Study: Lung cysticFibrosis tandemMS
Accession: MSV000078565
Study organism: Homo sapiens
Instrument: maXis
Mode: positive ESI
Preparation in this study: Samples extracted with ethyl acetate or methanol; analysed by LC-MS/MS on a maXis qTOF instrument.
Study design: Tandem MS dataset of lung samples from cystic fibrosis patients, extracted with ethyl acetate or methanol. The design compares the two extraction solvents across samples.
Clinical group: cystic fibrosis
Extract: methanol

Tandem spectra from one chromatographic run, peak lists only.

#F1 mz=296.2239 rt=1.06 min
above 50% of base peak: 294.1460 / 274.9228 / 256.2217 / 215.1415 / 207.1342 / 198.0254 / 184.1071 / 183.1366 / 182.1525 / 167.0918 / 163.8825 / 161.0990 / 158.1220 / 151.1483 / 143.8256 / 141.0523 / 111.8730 / 98.0963

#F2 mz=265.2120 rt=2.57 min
above 50% of base peak: 244.1779
10-50%: 247.2015 / 245.1880 / 235.1745 / 229.0335 / 216.1761 / 207.1632 / 207.1345 / 206.1739 / 193.1483 / 192.1404 / 190.1380 / 184.9073 / 161.1310 / 161.0452 / 156.1421 / 155.0155 / 110.0959

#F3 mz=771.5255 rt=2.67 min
above 50% of base peak: 613.4054 / 595.3901
10-50%: 688.4163 / 655.4223 / 614.3983 / 596.3885 / 594.9666 / 574.4079 / 573.4047 / 542.4175 / 508.0301 / 497.3191 / 471.0047 / 456.2836 / 423.2477 / 422.2489 / 314.1917 / 158.1207

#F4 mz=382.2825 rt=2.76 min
above 50% of base peak: 304.2074
10-50%: 344.7303 / 318.2250 / 304.7112 / 303.7155 / 277.0318 / 238.2195 / 236.9010 / 223.1018 / 188.1652 / 172.1419 / 160.1224 / 136.9315 / 136.0529 / 127.0740 / 116.1159 / 115.0741 / 109.0629

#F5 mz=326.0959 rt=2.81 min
above 50% of base peak: 291.1142
10-50%: 292.1207 / 289.9067 / 285.0599 / 284.0861 / 282.2047 / 277.0117 / 275.0160 / 272.0376 / 249.0784 / 245.0365 / 244.0362 / 241.0527 / 240.0512 / 238.0528 / 180.1017 / 178.1711 / 149.1324

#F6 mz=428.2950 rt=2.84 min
above 50% of base peak: 368.2568
10-50%: 387.8442 / 369.2609 / 352.2322 / 302.1641 / 285.2140 / 281.1130 / 261.1368 / 132.0684
below 10%: 399.2023 / 324.1973 / 227.0625 / 224.1525 / 180.0804 / 159.1295 / 129.0762 / 117.0838 / 114.0872

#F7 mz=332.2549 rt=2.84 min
above 50% of base peak: 276.0458 / 255.1640 / 251.9156 / 214.1420 / 201.0607 / 162.1097 / 160.9718 / 144.1050
10-50%: 316.2582 / 313.7618 / 275.0324 / 248.8588 / 204.1218 / 196.9827 / 167.0843 / 158.9760 / 153.9447 / 129.0694

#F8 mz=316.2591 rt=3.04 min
above 50% of base peak: 257.1766
10-50%: 314.3543 / 298.9359 / 296.2947 / 288.1786 / 278.1887 / 275.0335 / 271.9361 / 261.0277 / 258.1771 / 236.9654 / 225.1599 / 210.1461 / 201.1652 / 195.0386 / 159.0994 / 156.1098 / 124.0894

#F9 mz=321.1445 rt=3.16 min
above 50% of base peak: 303.1241 / 207.0654
10-50%: 304.1285 / 285.1014 / 275.1245 / 208.0701 / 203.8378 / 177.0520 / 159.0425
below 10%: 270.0955 / 266.9690 / 256.2158 / 217.8026 / 215.0660 / 189.1271 / 175.9582 / 160.0474 / 131.0525

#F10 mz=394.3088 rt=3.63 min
above 50% of base peak: 392.2765 / 376.7510 / 347.8295 / 335.2228 / 334.3273 / 333.2058 / 307.1093 / 279.1621 / 272.1399 / 268.7666 / 224.1642 / 215.1782 / 211.1050 / 172.0586 / 159.1247 / 158.0549 / 135.1158 / 109.0979

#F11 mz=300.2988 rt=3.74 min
above 50% of base peak: 282.2792
10-50%: 283.2813 / 265.2782 / 252.2685
below 10%: 283.1819 / 280.2667 / 275.2632 / 274.1356 / 266.2512 / 263.9643 / 262.2603 / 257.9991 / 244.7927 / 241.8569 / 211.2071 / 189.1682 / 188.1380 / 178.9238

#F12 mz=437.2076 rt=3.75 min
above 50% of base peak: 434.2902 / 425.8406 / 413.3907 / 377.2379 / 372.1238 / 349.1259 / 339.3407 / 336.1743 / 329.9259 / 326.0562 / 313.8506 / 304.1183 / 288.9225 / 202.0667 / 201.0835 / 163.0105 / 140.9559 / 140.0673

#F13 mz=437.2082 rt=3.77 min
above 50% of base peak: 418.4868 / 397.2022 / 396.2314 / 383.0602 / 377.1644 / 339.2270 / 323.2386 / 314.2242 / 310.1536 / 304.1357 / 288.9224 / 184.0780 / 166.1883 / 140.0833 / 133.8460 / 127.1152 / 120.0998 / 107.0838

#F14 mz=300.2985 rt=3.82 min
above 50% of base peak: 282.2781
10-50%: 283.2810 / 254.2454 / 250.2523
below 10%: 298.2801 / 284.2846 / 282.1949 / 280.2699 / 264.2699 / 255.2540 / 252.2669 / 251.2517 / 241.1302 / 239.2463 / 233.1313 / 208.9462 / 124.1094 / 111.0855

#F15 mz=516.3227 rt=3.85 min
above 50% of base peak: 457.2364 / 184.0730
10-50%: 513.8141 / 513.3023 / 502.3119 / 458.2339 / 452.1315 / 431.2561 / 415.3423 / 311.2544 / 297.1605 / 293.1955 / 276.1586 / 246.9702 / 153.1290 / 146.9824 / 124.9309 / 110.1189

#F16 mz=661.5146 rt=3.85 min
above 50% of base peak: 362.2103
10-50%: 364.2104 / 363.2144 / 344.1987 / 327.1743 / 314.1952
below 10%: 562.2048 / 516.2971 / 465.3020 / 345.2125 / 327.2425 / 322.2780 / 316.1941 / 315.1707 / 301.2833 / 285.1035 / 260.9379 / 104.1063

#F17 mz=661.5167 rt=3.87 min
above 50% of base peak: 362.2111
10-50%: 365.2130 / 364.2098 / 363.2143 / 346.2002 / 344.1962 / 327.1832 / 314.1935 / 300.2883
below 10%: 551.6973 / 345.2026 / 315.1920 / 301.2972 / 301.1543 / 282.2788 / 250.2484 / 203.0775 / 146.0054

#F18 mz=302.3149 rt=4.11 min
above 50% of base peak: 282.2781
10-50%: 300.2899 / 284.2935 / 283.2812 / 252.2686
below 10%: 285.2927 / 284.2041 / 271.1038 / 264.2740 / 254.3017 / 250.9822 / 242.9071 / 240.2666 / 226.1285 / 186.8823 / 180.1448 / 171.0553 / 140.0667

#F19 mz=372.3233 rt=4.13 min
above 50% of base peak: 313.2371
10-50%: 340.2353 / 335.3174 / 314.2420 / 313.1830 / 312.8642 / 311.1107 / 307.7790 / 285.6850 / 247.2423 / 228.2184 / 217.1983 / 216.2231 / 212.2019 / 211.2070 / 162.1176 / 149.0573 / 95.0587

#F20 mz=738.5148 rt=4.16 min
above 50% of base peak: 437.1938
10-50%: 439.1960 / 438.1957
below 10%: 734.5806 / 634.9246 / 606.2796 / 546.5085 / 441.2903 / 434.9038 / 432.2153 / 413.9408 / 386.4395 / 364.2103 / 337.3680 / 324.2873 / 322.2734 / 245.0450 / 104.1051

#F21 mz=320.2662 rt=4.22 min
above 50% of base peak: 303.8856 / 287.1663 / 286.9371 / 280.2733 / 276.8763 / 271.9362 / 271.7755 / 267.0406 / 265.7547 / 260.9538 / 245.8833 / 226.9577 / 224.9302 / 217.9172 / 187.0970 / 156.0875 / 105.9318 / 105.0715

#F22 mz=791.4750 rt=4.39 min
above 50% of base peak: 407.2171
10-50%: 425.2260 / 408.2260 / 348.2005 / 317.2004
below 10%: 696.6530 / 663.0720 / 611.8914 / 552.9313 / 521.8271 / 427.4634 / 426.2344 / 410.4305 / 409.2231 / 406.8632 / 347.1960 / 314.3086 / 235.1803

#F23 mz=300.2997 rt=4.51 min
above 50% of base peak: 282.2792
10-50%: 284.2947 / 283.2800 / 257.2421 / 236.1147
below 10%: 283.1783 / 256.2603 / 252.2625 / 240.2751 / 236.2370 / 236.2156 / 230.8949 / 226.9486 / 212.9326 / 211.2290 / 198.0368 / 192.9575 / 188.9191

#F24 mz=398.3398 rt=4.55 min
above 50% of base peak: 396.3083 / 339.2589 / 282.2821
10-50%: 395.2062 / 391.1115 / 359.7288 / 353.1930 / 349.3152 / 346.8321 / 341.2526 / 337.2437 / 334.1854 / 272.9380 / 238.2321 / 202.9187 / 144.1076 / 139.1124 / 96.0404

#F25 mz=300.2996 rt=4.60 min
above 50% of base peak: 282.2788
10-50%: 284.2920 / 283.2827
below 10%: 291.1479 / 279.0420 / 266.1567 / 262.2471 / 257.2419 / 252.2630 / 248.9624 / 243.1299 / 242.8818 / 230.1004 / 219.0933 / 191.9197 / 188.9710 / 135.1173 / 121.1046

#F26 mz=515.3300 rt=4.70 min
above 50% of base peak: 459.2515 / 313.2733 / 146.9812
10-50%: 473.4135 / 453.7318 / 446.1568 / 427.7554 / 379.1914 / 366.1719 / 329.6509 / 314.2780 / 275.2599 / 257.2482 / 240.0996 / 210.9719 / 109.1045 / 104.1071 / 95.0834

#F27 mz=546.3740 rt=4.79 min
above 50% of base peak: 184.0722
10-50%: 544.3403 / 185.0760
below 10%: 537.0013 / 522.7454 / 501.3801 / 499.1241 / 486.8310 / 478.5177 / 428.1669 / 409.2422 / 398.1618 / 369.9466 / 337.6967 / 262.2248 / 146.9853 / 124.9998 / 104.1030

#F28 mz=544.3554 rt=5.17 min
above 50% of base peak: 485.2655 / 184.0713
10-50%: 536.9756 / 510.0775 / 496.2299 / 489.4903 / 486.2638 / 383.3790 / 339.2880 / 335.1459 / 303.1368 / 226.9607 / 198.1517 / 158.1473 / 146.9810 / 109.1107 / 107.0866 / 97.0646

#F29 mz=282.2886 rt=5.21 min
above 50% of base peak: 240.0980 / 184.0745
10-50%: 280.2648 / 272.1552 / 265.1032 / 264.2689 / 263.2406 / 256.9488 / 251.1175 / 225.1152 / 215.9305 / 198.9647 / 197.9165 / 169.0575 / 162.9475 / 137.1342 / 121.0149 / 112.1217

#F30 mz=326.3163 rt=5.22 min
above 50% of base peak: 308.2944 / 282.2785
10-50%: 309.2979 / 283.2815 / 279.2881 / 278.2828 / 264.2687 / 252.2691
below 10%: 285.2814 / 284.2823 / 265.2592 / 263.2374 / 249.8423 / 236.1026 / 233.8002 / 171.0110 / 152.0623 / 96.0773

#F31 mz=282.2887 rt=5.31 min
above 50% of base peak: 272.1559 / 266.2784 / 265.2499 / 264.2671 / 263.2438 / 261.1755 / 260.0065 / 252.2698 / 249.1854 / 247.2407 / 222.0926 / 198.9562 / 195.0691 / 191.1406 / 157.0508 / 141.0879 / 109.1003
10-50%: 248.2410

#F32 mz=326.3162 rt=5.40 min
above 50% of base peak: 282.2780 / 278.2846
10-50%: 310.3065 / 309.2968 / 308.2935 / 286.2847 / 283.2821 / 266.2314 / 264.2691 / 259.7787 / 116.0720
below 10%: 294.0099 / 287.1729 / 280.3219 / 267.2698 / 263.2856 / 229.0364 / 195.1747

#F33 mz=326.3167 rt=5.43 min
above 50% of base peak: 308.2953 / 282.2794
10-50%: 310.3079 / 309.8901 / 309.2966 / 284.2873 / 283.2790 / 281.1562 / 279.2855 / 278.2841 / 267.7039 / 266.1437 / 253.2688 / 247.2387 / 211.2038 / 205.8678 / 167.1871 / 121.1045

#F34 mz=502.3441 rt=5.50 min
above 50% of base peak: 443.2543
10-50%: 483.1375 / 444.2565 / 392.9073 / 360.8726 / 358.4164 / 356.9791 / 342.9486 / 287.0449 / 256.0024 / 254.9785 / 233.0706 / 203.0630 / 166.0855 / 132.1137 / 104.1073 / 104.0827 / 97.0803

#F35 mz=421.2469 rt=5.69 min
above 50% of base peak: 398.0706 / 381.0182 / 378.1383 / 377.2065 / 376.3531 / 363.2804 / 339.2257 / 322.1411 / 321.1423 / 318.9140 / 265.8163 / 261.0728 / 249.7323 / 249.2892 / 229.0426 / 197.0945 / 146.9796 / 141.0856

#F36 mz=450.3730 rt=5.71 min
above 50% of base peak: 448.2265 / 431.4045 / 421.7975 / 410.2369 / 409.9267 / 388.2697 / 341.2449 / 298.7984 / 293.1987 / 282.2785 / 273.0199 / 241.1920 / 161.1335 / 145.1003 / 137.1435 / 133.0828 / 123.1118 / 101.0604

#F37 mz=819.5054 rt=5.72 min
above 50% of base peak: 421.2319
10-50%: 422.2355 / 321.1429
below 10%: 816.9435 / 782.9474 / 423.2343 / 421.1631 / 413.2808 / 363.3031 / 363.2419 / 358.7141 / 335.1459 / 322.1426 / 268.9360 / 221.0561 / 185.0751 / 146.9814 / 137.1295

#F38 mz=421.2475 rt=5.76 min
above 50% of base peak: 321.1425
10-50%: 365.2686 / 364.2483 / 363.2513 / 355.7814 / 355.0688 / 331.2170 / 324.1548 / 322.1470 / 241.1817 / 221.0544 / 203.0445 / 146.9830 / 141.0896
below 10%: 401.3125 / 345.9435 / 316.1455 / 311.0266

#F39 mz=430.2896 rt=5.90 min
above 50% of base peak: 428.3854 / 413.3783 / 410.2816 / 408.1164 / 344.0071 / 339.2195 / 334.9168 / 332.1627 / 287.1732 / 274.9367 / 251.0830 / 232.0787 / 226.9489 / 205.8539 / 203.9487 / 186.1540

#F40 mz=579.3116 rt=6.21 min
above 50% of base peak: 301.1407
10-50%: 302.1453 / 301.1068
below 10%: 577.1187 / 548.5934 / 513.3131 / 512.2949 / 495.3176 / 385.8135 / 356.2464 / 348.8242 / 319.1768 / 302.9359 / 282.1447 / 206.0307 / 171.0629 / 115.0903 / 96.8942

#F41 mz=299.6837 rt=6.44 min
above 50% of base peak: 257.2468 / 184.0739
10-50%: 291.1720 / 290.7346 / 282.2790 / 282.1690 / 281.8146 / 281.7862 / 272.0482 / 254.2900 / 246.2269 / 240.1019 / 240.0309 / 226.0120 / 214.9147 / 162.9420 / 141.1757 / 125.0000

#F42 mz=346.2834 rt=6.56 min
above 50% of base peak: 344.2587
10-50%: 344.3544 / 337.2148 / 329.2180 / 327.2311 / 327.1960 / 304.1080 / 303.2482 / 294.1675 / 294.0037 / 288.9327 / 287.0690 / 281.8965 / 276.0597 / 256.2162 / 221.9211 / 221.8648 / 176.8913

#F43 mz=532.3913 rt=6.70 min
above 50% of base peak: 474.3062 / 473.2992 / 104.1077
10-50%: 529.3661 / 492.3516 / 489.2971 / 475.3099 / 473.3748 / 455.3651 / 417.2705 / 363.1290 / 276.2293 / 241.2324 / 201.1231 / 174.0948 / 173.0819 / 155.9956 / 146.9821

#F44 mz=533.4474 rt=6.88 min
above 50% of base peak: 497.2900 / 497.1126 / 476.7436 / 472.4528 / 471.2906 / 446.3853 / 406.9955 / 292.9058 / 267.1358 / 202.0494 / 202.0013 / 184.0723 / 180.0951 / 179.0930 / 151.1143 / 129.9843 / 125.0153 / 99.0247

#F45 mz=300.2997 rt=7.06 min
above 50% of base peak: 283.2632 / 281.2428
10-50%: 284.2670 / 282.2802 / 274.0300 / 271.1035 / 270.7662 / 258.2561 / 257.2550 / 256.0025 / 240.1550 / 239.2402 / 227.9088 / 213.8860 / 190.9619 / 185.8798 / 185.0102 / 153.9128

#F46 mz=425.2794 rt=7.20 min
above 50% of base peak: 423.3194
10-50%: 423.4131 / 423.2353 / 405.2195 / 376.3135 / 364.2046 / 351.1817 / 336.1739 / 335.9915 / 333.1821 / 322.0197 / 319.2019 / 289.9206 / 285.7790 / 283.9959 / 281.1948 / 250.1844 / 210.1174

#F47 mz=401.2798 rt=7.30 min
above 50% of base peak: 399.3231 / 399.2060 / 398.7618 / 374.9497 / 371.6823 / 363.3148 / 361.1829 / 339.1755 / 311.2351 / 290.0325 / 267.8476 / 265.1876 / 245.1820 / 217.0400 / 211.1512 / 209.1237 / 180.0905 / 149.0136

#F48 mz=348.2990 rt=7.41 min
above 50% of base peak: 330.7823 / 329.2427 / 313.0892 / 312.2801 / 308.2501 / 307.1996 / 289.0540 / 271.0871 / 263.9221 / 245.1164 / 245.0697 / 219.2525 / 211.0007 / 210.9747 / 209.1120 / 156.8838 / 149.9695 / 147.0383

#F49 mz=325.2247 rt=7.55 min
above 50% of base peak: 323.2198 / 282.2760
10-50%: 323.3027 / 323.1776 / 311.8656 / 308.2852 / 295.2977 / 281.9178 / 277.0883 / 274.0598 / 263.1762 / 233.9098 / 180.9814 / 160.1200 / 145.0980 / 134.1015 / 105.0674 / 103.0542

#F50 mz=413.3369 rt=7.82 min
above 50% of base peak: 353.2620 / 295.1964
10-50%: 411.2977 / 411.2614 / 394.4274 / 393.4283 / 387.2377 / 370.3832 / 366.4081 / 352.7635 / 346.8098 / 332.2258 / 331.2150 / 318.0905 / 313.2030 / 294.7715 / 262.9181 / 169.0912

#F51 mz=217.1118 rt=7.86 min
above 50% of base peak: 215.1484 / 191.9062 / 164.0765 / 159.9539 / 156.8914 / 132.0055 / 97.1314
10-50%: 205.0343 / 182.1154 / 124.9687 / 112.9554 / 111.0038 / 98.9714

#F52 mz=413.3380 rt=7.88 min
above 50% of base peak: 411.2252 / 411.0920 / 392.7894 / 369.2585 / 346.3877 / 321.2100 / 229.9258 / 142.0041 / 131.0686 / 125.0021
10-50%: 402.7286 / 379.2343 / 372.1313 / 341.1387 / 281.8979 / 270.8843 / 262.0930 / 151.0704

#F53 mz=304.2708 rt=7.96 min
above 50% of base peak: 302.1508 / 288.2296 / 257.0320 / 235.0585 / 227.8821 / 216.9200 / 159.9872 / 154.1327 / 129.9050 / 95.0874
10-50%: 285.2179 / 281.1836 / 279.8773 / 242.0582 / 172.0560 / 169.1896 / 162.9775 / 153.1414

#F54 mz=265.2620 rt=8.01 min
above 50% of base peak: 247.2422 / 149.1319 / 137.1349
10-50%: 248.2433 / 241.1425 / 223.1089 / 212.9616 / 205.1949 / 177.1662 / 168.0784 / 167.1409 / 159.1847 / 135.1155 / 129.1260 / 126.9670 / 123.1166 / 100.8924 / 97.1008

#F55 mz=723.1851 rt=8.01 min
above 50% of base peak: 301.2509
10-50%: 583.5211 / 583.0260 / 582.5206 / 442.3891 / 441.8882 / 302.2545 / 301.7550
below 10%: 585.5206 / 445.9044 / 443.8925 / 442.8921 / 442.3163 / 441.2961 / 373.2050 / 304.2636 / 302.7540 / 282.2822

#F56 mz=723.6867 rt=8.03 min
above 50% of base peak: 301.2511
10-50%: 584.0259 / 583.5267 / 583.0268 / 582.5245 / 444.8980 / 444.1718 / 442.3842 / 441.8868 / 441.2990 / 441.2047 / 440.8272 / 373.2095 / 304.2584 / 301.7521
below 10%: 720.5657 / 310.2661 / 302.2570

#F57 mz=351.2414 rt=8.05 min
above 50% of base peak: 349.2437 / 349.1856 / 329.2466 / 313.2132 / 309.2379 / 305.2363 / 304.2569 / 301.7531 / 294.7236 / 282.2787 / 277.3036 / 277.1082 / 260.8768 / 257.2328 / 223.1049 / 192.0992 / 178.1794 / 163.0104

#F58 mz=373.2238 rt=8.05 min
above 50% of base peak: 371.2080 / 371.1761 / 355.0611 / 340.2866 / 337.2729 / 326.2940 / 315.3111 / 311.1808 / 304.2646 / 281.2701 / 237.1769 / 188.8892 / 159.1221 / 115.0733 / 109.1004
10-50%: 355.2673 / 327.1633 / 221.1361

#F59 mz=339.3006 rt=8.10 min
above 50% of base peak: 321.1961 / 301.1214 / 294.2904 / 282.2757 / 278.1362 / 265.2430 / 247.2464 / 237.1006 / 226.8533 / 222.1939 / 198.1213 / 175.1124 / 163.1453 / 141.0008 / 135.1270 / 126.9830 / 111.0794 / 98.9735

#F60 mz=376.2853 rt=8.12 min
above 50% of base peak: 340.2899 / 339.2874 / 339.2187 / 321.2086 / 283.2599 / 265.2521 / 247.2391 / 223.0497
10-50%: 340.9810 / 340.1730 / 332.7649 / 301.7808 / 283.2992 / 266.8718 / 213.9793 / 188.0918 / 131.0017 / 109.1025
